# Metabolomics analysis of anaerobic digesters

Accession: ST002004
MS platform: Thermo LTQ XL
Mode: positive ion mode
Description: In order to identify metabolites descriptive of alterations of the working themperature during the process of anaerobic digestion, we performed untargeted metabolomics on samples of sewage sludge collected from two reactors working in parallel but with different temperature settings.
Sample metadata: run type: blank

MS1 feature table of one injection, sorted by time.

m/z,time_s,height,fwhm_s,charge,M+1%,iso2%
183.548,745,2.4e4,13,-,-,-
269.106,745,1.9e4,17,-,-,-
241.050,745,1.7e4,4,-,-,-
554.211,745,1.4e4,28,-,-,-
268.085,745,1.3e4,8,-,-,-
201.020,745,1.2e4,25,-,-,-
260.489,745,1.2e4,6,-,-,-
291.963,745,1.1e4,5,-,-,-
610.181,746,1.8e4,6,-,-,-
286.132,746,1.7e4,14,-,-,-
479.276,746,1.1e4,11,-,-,-
165.109,747,2.0e5,4,1,6,-
158.985,747,3.1e4,19,-,-,-
305.589,747,2.6e4,11,-,-,-
236.945,747,1.4e4,20,-,-,-
200.030,747,1.4e4,16,-,-,-
571.221,747,1.1e4,4,-,-,-
352.907,747,9.7e3,13,-,-,-
200.105,747,8.5e3,11,-,-,-
286.137,748,2.2e4,5,-,-,-
277.478,748,1.0e4,5,-,-,-
328.064,748,1.0e4,8,-,-,-
200.034,748,9.6e3,7,-,-,-
203.040,748,9.1e3,15,-,-,-
211.505,749,3.9e4,45,-,-,-
286.129,749,2.4e4,11,-,-,-
269.098,750,2.3e4,11,-,-,-
81.988,750,2.3e4,21,-,-,-
200.042,750,1.4e4,16,-,-,-
324.077,751,3.6e4,13,-,-,-
81.520,751,2.8e4,6,-,-,-
324.079,751,2.3e4,11,-,-,-
229.997,751,2.0e4,7,-,-,-
402.047,751,1.9e4,26,-,-,-
118.086,751,1.4e4,51,-,-,-
59.061,751,1.1e4,11,-,-,-
211.003,751,1.1e4,15,-,-,-
98.975,751,6.1e4,8,-,-,-
114.091,751,2.0e4,7,-,-,-
90.526,751,1.2e4,16,-,-,-
185.059,751,1.1e4,21,-,-,-
197.955,752,1.2e4,5,-,-,-
300.024,752,1.1e4,5,-,-,-
135.101,752,9.3e3,11,-,-,-
286.101,753,2.5e4,6,-,-,-
270.094,753,2.2e4,9,-,-,-
246.206,753,2.2e4,15,-,-,-
345.166,753,1.2e4,5,-,-,-
214.019,753,1.0e4,16,-,-,-
100.112,753,9.1e3,20,-,-,-
211.005,753,8.7e3,11,-,-,-
242.087,754,7.3e4,212,-,-,-
164.106,754,6.2e4,8,-,-,-
164.104,754,3.5e4,4,-,-,-
279.159,754,1.7e4,36,-,-,-
431.206,754,1.1e4,8,-,-,-
268.097,755,5.8e4,19,-,-,-
193.144,755,1.4e4,26,-,-,-
212.087,756,4.7e4,36,-,-,-
305.589,756,2.6e4,10,-,-,-
164.096,756,1.2e4,10,-,-,-
201.020,756,1.0e4,4,-,-,-
255.939,757,3.8e4,48,-,-,-
482.050,757,2.3e4,61,-,-,-
385.085,757,2.0e4,26,-,-,-
286.081,757,1.2e4,15,-,-,-
241.049,757,1.2e4,7,-,-,-
185.021,757,1.1e4,13,-,-,-
256.950,757,1.0e4,6,-,-,-
326.057,757,9.7e3,14,-,-,-
320.979,757,8.1e3,4,-,-,-
223.011,758,1.5e4,11,-,-,-
102.034,758,1.1e4,11,-,-,-
257.943,758,1.0e4,10,-,-,-
374.939,758,9.9e3,20,-,-,-
242.030,759,1.7e4,10,-,-,-
120.966,759,1.1e4,9,-,-,-
88.075,759,3.0e5,11,-,-,-
98.975,759,6.0e4,4,-,-,-
288.117,759,5.2e4,28,-,-,-
247.454,759,1.3e4,26,-,-,-
165.109,760,2.9e5,15,-,-,-
200.018,760,4.9e4,6,-,-,-
610.179,760,1.8e4,8,-,-,-
74.097,760,1.5e4,4,-,-,-
178.125,761,6.3e4,91,-,-,-
286.127,761,3.2e4,8,-,-,-
158.988,761,1.3e4,16,-,-,-
196.906,761,1.1e4,9,-,-,-
176.996,761,1.1e4,19,-,-,-
153.519,761,1.0e4,6,-,-,-
195.918,761,9.3e3,16,-,-,-
203.040,761,9.3e3,9,-,-,-
60.044,762,3.3e5,17,-,-,-
384.082,762,1.9e5,207,-,-,-
183.047,762,1.9e5,52,-,-,-
262.042,762,2.9e4,14,-,-,-
211.508,762,1.8e4,13,-,-,-
109.978,762,1.7e4,11,-,-,-
162.534,762,1.7e4,14,-,-,-
383.098,762,1.5e4,40,-,-,-
255.989,762,1.0e4,11,-,-,-
385.043,762,9.8e3,10,-,-,-
303.005,762,9.4e3,13,-,-,-
283.014,762,8.1e3,9,-,-,-
195.122,763,1.1e4,6,-,-,-
184.045,764,2.3e5,226,-,-,-
286.133,764,1.9e4,20,-,-,-
286.096,764,1.6e4,19,-,-,-
199.180,764,1.2e4,21,-,-,-
326.067,765,9.2e4,11,1,14,-
286.122,765,8.8e4,70,-,-,-
98.975,765,8.5e4,5,-,-,-
286.091,765,2.3e4,19,-,-,-
174.041,765,1.8e4,16,-,-,-
386.078,765,1.6e4,34,-,-,-
316.960,765,1.5e4,41,-,-,-
266.157,765,1.5e4,9,-,-,-
196.904,765,1.1e4,26,-,-,-
237.978,765,1.0e4,5,-,-,-
164.107,766,9.0e4,10,-,-,-
286.123,766,6.2e4,5,-,-,-
200.018,766,5.0e4,6,-,-,-
200.028,766,4.1e4,5,-,-,-
192.053,766,2.6e4,14,-,-,-
352.906,766,1.4e4,17,-,-,-
222.152,766,1.9e4,71,-,-,-
240.999,766,1.1e4,20,-,-,-
200.005,766,1.1e4,17,-,-,-
158.981,766,1.0e4,18,-,-,-
194.769,766,1.0e4,47,-,-,-
268.098,767,6.8e4,19,-,-,-
218.996,767,2.6e4,16,-,-,-
211.002,767,1.5e4,28,-,-,-
256.947,767,1.2e4,26,-,-,-
166.116,767,1.2e4,6,-,-,-
365.093,767,1.1e4,6,-,-,-
610.178,768,1.7e4,11,-,-,-
356.472,769,1.6e4,8,-,-,-
77.004,769,9.3e3,6,-,-,-
165.109,770,3.3e5,8,1,12,-
286.106,770,5.3e4,11,-,-,-
286.128,770,2.8e4,36,-,-,-
354.059,770,2.0e4,24,-,-,-
242.030,770,2.0e4,24,-,-,-
324.042,770,1.7e4,14,-,-,-
269.096,770,1.4e4,14,-,-,-
60.044,771,3.0e5,8,-,-,-
241.049,771,1.4e4,15,-,-,-
212.006,771,1.0e4,8,-,-,-
254.157,771,8.0e3,6,-,-,-
305.589,772,2.4e4,10,-,-,-
368.104,772,2.4e4,23,-,-,-
164.119,772,2.4e4,37,-,-,-
256.951,772,2.0e4,17,-,-,-
158.993,772,1.6e4,26,-,-,-
174.042,772,1.6e4,12,-,-,-
255.989,772,1.1e4,10,-,-,-
158.154,772,9.0e3,13,-,-,-
211.518,773,2.0e4,19,-,-,-
338.964,773,1.3e4,31,-,-,-
98.964,773,1.2e4,20,-,-,-
198.483,774,1.5e4,9,-,-,-
98.975,774,8.1e4,11,-,-,-
324.076,774,1.7e4,5,-,-,-
158.000,774,1.0e4,20,-,-,-
99.091,775,8.3e4,29,-,-,-
77.004,775,1.2e4,7,-,-,-
326.068,776,6.8e4,23,-,-,-
196.918,776,6.5e4,89,-,-,-
146.093,776,2.9e4,4,-,-,-
255.955,776,2.1e4,10,-,-,-
184.062,776,1.4e4,32,-,-,-
197.956,776,1.0e4,14,-,-,-
185.045,777,3.2e4,12,-,-,-
324.051,777,1.0e4,5,-,-,-
123.091,778,1.2e5,53,-,-,-
146.094,778,2.3e4,17,-,-,-
200.042,778,2.0e4,21,-,-,-
196.004,778,1.2e4,8,-,-,-
218.975,778,1.1e4,4,-,-,-
237.979,778,1.1e4,7,-,-,-
149.023,778,8.7e3,20,-,-,-
60.044,779,3.7e5,8,-,-,-
88.075,779,3.0e5,23,-,-,-
200.018,779,3.8e4,16,-,-,-
151.096,779,2.2e4,37,-,-,-
162.534,779,1.5e4,18,-,-,-
339.484,779,1.1e4,5,-,-,-
164.099,780,2.1e4,21,-,-,-
247.454,780,1.8e4,20,-,-,-
346.076,780,1.3e4,8,-,-,-
291.512,780,9.8e3,9,-,-,-
269.106,781,1.3e4,21,-,-,-
139.990,781,1.1e4,21,-,-,-
286.107,781,5.8e4,11,-,-,-
200.013,781,2.4e4,18,-,-,-
256.954,781,1.8e4,11,-,-,-
174.041,781,1.8e4,4,-,-,-
236.945,781,1.7e4,20,-,-,-
130.161,781,1.5e4,6,-,-,-
163.133,781,1.4e4,15,-,-,-
286.129,782,2.4e4,32,-,-,-
81.988,782,2.2e4,29,-,-,-
289.113,782,2.2e4,22,-,-,-
98.975,783,7.9e4,9,-,-,-
288.117,783,3.9e4,19,-,-,-
279.159,783,1.9e4,11,-,-,-
257.942,783,1.2e4,21,-,-,-
200.016,784,2.7e4,10,-,-,-
286.102,784,2.6e4,15,-,-,-
305.589,784,2.2e4,4,-,-,-
176.996,784,1.7e4,7,-,-,-
196.003,784,1.4e4,4,-,-,-
149.117,784,1.2e4,11,-,-,-
324.044,784,1.1e4,19,-,-,-
271.047,784,9.1e3,6,-,-,-
166.053,784,9.0e3,6,-,-,-
139.988,785,1.2e4,11,-,-,-
158.002,785,9.0e3,9,-,-,-
283.017,785,8.0e3,9,-,-,-
200.019,786,9.7e4,4,-,-,-
286.108,786,8.9e4,11,-,-,-
286.122,786,7.9e4,8,-,-,-
268.097,786,5.7e4,12,-,-,-
114.091,786,2.8e4,6,-,-,-
171.539,786,1.2e4,12,-,-,-
233.539,786,1.2e4,8,-,-,-
102.091,786,1.1e4,6,-,-,-
219.013,786,1.0e4,8,-,-,-
192.052,787,4.5e4,24,-,-,-
164.140,787,2.4e4,9,-,-,-
338.929,787,1.1e4,9,-,-,-
235.944,788,1.4e4,19,-,-,-
98.965,788,1.2e4,19,-,-,-
158.985,789,3.3e4,14,-,-,-
193.143,789,2.0e4,11,-,-,-
256.960,789,1.3e4,6,-,-,-
164.106,789,1.0e5,11,-,-,-
98.975,789,9.1e4,5,-,-,-
102.033,789,1.9e4,8,-,-,-
271.539,789,1.6e4,16,-,-,-
77.004,789,1.5e4,18,-,-,-
195.918,789,1.2e4,24,-,-,-
240.999,789,1.2e4,8,-,-,-
335.959,789,1.1e4,11,-,-,-
260.489,789,9.7e3,10,-,-,-
270.094,790,1.4e4,27,-,-,-
361.518,790,1.2e4,10,-,-,-
222.005,790,1.1e4,8,-,-,-
352.905,790,1.1e4,4,-,-,-
135.101,790,9.2e3,9,-,-,-
204.053,790,8.0e3,7,-,-,-
200.030,791,2.5e4,34,-,-,-
307.488,791,1.5e4,19,-,-,-
269.105,791,1.1e4,12,-,-,-
197.955,791,1.0e4,6,-,-,-
101.071,791,1.0e4,11,-,-,-
196.907,792,1.2e4,6,-,-,-
324.562,792,1.1e4,10,-,-,-
175.119,792,1.0e4,26,-,-,-
286.091,792,1.0e4,4,-,-,-
199.180,793,1.5e4,29,-,-,-
146.093,794,4.8e4,4,-,-,-
305.588,794,1.9e4,13,-,-,-
164.121,794,1.9e4,11,-,-,-
254.053,794,1.3e4,7,-,-,-
196.952,795,2.8e5,160,-,-,-
236.945,795,1.5e4,7,-,-,-
232.018,795,1.4e4,6,-,-,-
200.063,795,1.3e4,8,-,-,-
315.964,795,1.3e4,11,-,-,-
294.929,795,8.4e3,7,-,-,-
98.975,796,1.0e5,8,-,-,-
200.032,796,2.1e4,9,-,-,-
286.130,796,1.6e4,11,-,-,-
345.170,796,1.4e4,11,-,-,-
218.974,796,1.2e4,17,-,-,-
195.123,796,1.1e4,9,-,-,-
338.930,796,9.6e3,10,-,-,-
482.051,797,1.6e4,13,-,-,-
198.483,797,1.6e4,19,-,-,-
208.557,798,5.0e4,16,-,-,-
164.049,798,3.1e4,48,-,-,-
174.042,798,1.9e4,4,-,-,-
339.484,798,1.2e4,6,-,-,-
130.059,798,1.2e4,17,-,-,-
210.116,798,9.7e3,4,-,-,-
164.129,798,8.9e3,5,-,-,-
142.034,799,6.3e4,8,-,-,-
164.080,799,3.8e4,31,-,-,-
256.973,799,3.7e4,54,-,-,-
164.140,799,3.4e4,12,-,-,-
370.009,799,9.1e3,10,-,-,-
241.528,800,1.5e5,80,-,-,-
160.515,800,1.8e4,19,-,-,-
306.085,800,1.7e4,11,-,-,-
326.057,800,1.6e4,7,-,-,-
268.092,800,1.5e4,6,-,-,-
240.999,800,1.4e4,6,-,-,-
271.047,800,9.4e3,9,-,-,-
185.046,801,1.1e5,18,-,-,-
290.513,801,5.5e4,13,-,-,-
233.540,801,2.2e4,11,-,-,-
382.999,801,2.1e4,21,-,-,-
202.056,802,1.7e5,28,1,13,-
142.035,802,1.3e5,18,-,-,-
182.031,802,8.0e4,41,-,-,-
356.473,802,6.1e4,21,2,43,-
266.036,802,4.9e4,11,-,-,-
556.965,802,3.1e4,18,-,-,-
256.945,802,2.5e4,17,-,-,-
221.022,802,2.4e4,15,-,-,-
181.024,802,2.4e4,8,-,-,-
162.005,802,1.9e4,6,-,-,-
205.038,802,1.6e4,23,-,-,-
218.029,802,1.5e4,8,-,-,-
225.072,802,1.4e4,11,-,-,-
301.008,803,3.1e5,18,1,9,15
204.016,803,1.8e5,31,-,-,-
316.002,803,1.7e5,20,-,-,-
240.987,803,1.3e5,24,-,-,-
124.024,803,1.1e5,16,1,13,-
201.072,803,9.7e4,21,-,-,-
277.478,803,8.8e4,12,-,-,-
354.942,803,7.7e4,40,-,-,-
242.984,803,2.4e4,15,-,-,-
318.981,803,2.1e4,29,-,-,-
353.981,803,2.0e4,27,-,-,-
361.029,803,1.5e4,7,-,-,-
70.012,803,1.5e4,11,-,-,-
219.021,803,1.5e4,4,-,-,-
302.022,803,1.4e4,7,-,-,-
286.007,803,1.3e4,4,-,-,-
203.019,803,1.2e4,17,-,-,-
414.954,803,3.7e5,18,-,-,-
159.970,803,1.6e5,25,-,-,-
398.976,803,1.4e5,13,1,18,21
274.937,803,9.1e4,20,-,-,-
220.021,803,8.3e4,38,-,-,-
572.942,803,4.4e4,20,-,-,-
162.989,803,3.1e4,38,-,-,-
338.964,803,2.4e4,18,-,-,-
98.975,804,2.6e5,7,-,-,-
218.997,804,6.9e4,12,-,-,-
432.926,804,6.5e4,13,-,-,-
348.484,804,4.0e4,13,-,-,-
217.012,804,3.8e4,13,-,-,-
365.970,804,3.2e4,9,-,-,-
416.950,804,2.7e4,11,-,-,-
242.030,804,2.2e4,4,-,-,-
228.975,804,2.0e4,17,-,-,-
336.954,804,1.9e4,16,-,-,-
279.159,804,1.7e4,16,-,-,-
203.069,804,1.6e4,17,-,-,-
473.991,804,1.6e4,15,-,-,-
111.039,804,1.5e4,16,-,-,-
250.515,804,1.0e4,9,-,-,-
183.047,805,2.7e5,51,2,12,-
81.520,805,2.4e5,21,-,-,-
315.964,805,1.2e5,31,1,11,45
260.957,805,5.8e4,15,-,-,-
284.011,805,5.4e4,11,-,-,-
192.545,805,5.2e4,19,-,-,-
299.499,805,2.3e4,18,-,-,-
211.517,805,2.2e4,9,-,-,-
282.524,805,2.2e4,15,-,-,-
342.034,805,2.0e4,7,-,-,-
269.489,805,1.8e4,14,-,-,-
228.494,805,1.7e4,27,-,-,-
174.041,805,1.7e4,11,-,-,-
208.013,805,1.6e4,19,-,-,-
66.150,805,1.5e4,117,-,-,-
277.979,805,1.3e4,14,-,-,-
153.520,805,1.3e4,48,-,-,-
194.767,805,1.3e4,9,-,-,-
143.009,805,1.1e4,11,-,-,-
291.964,806,2.2e5,26,1,6,29
260.044,806,1.1e5,30,-,-,-
90.526,806,1.1e5,19,-,-,-
334.958,806,6.4e4,9,-,-,-
202.019,806,4.8e4,28,-,-,-
320.523,806,3.7e4,12,-,-,-
133.974,806,3.6e4,13,-,-,-
320.979,806,3.6e4,18,-,-,-
377.007,806,3.5e4,3,-,-,-
351.985,806,3.4e4,18,-,-,-
201.020,806,3.3e4,28,-,-,-
241.050,806,2.6e4,30,-,-,-
82.022,806,2.6e4,5,-,-,-
474.975,806,2.5e4,19,-,-,-
98.966,806,2.4e4,13,-,-,-
162.534,806,2.3e4,19,-,-,-
268.033,806,2.1e4,10,-,-,-
365.478,806,2.0e4,9,-,-,-
333.975,806,1.9e4,15,-,-,-
365.459,806,1.8e4,10,-,-,-
147.097,806,1.5e4,7,-,-,-
182.025,806,1.3e4,7,-,-,-
275.986,806,1.2e4,7,-,-,-
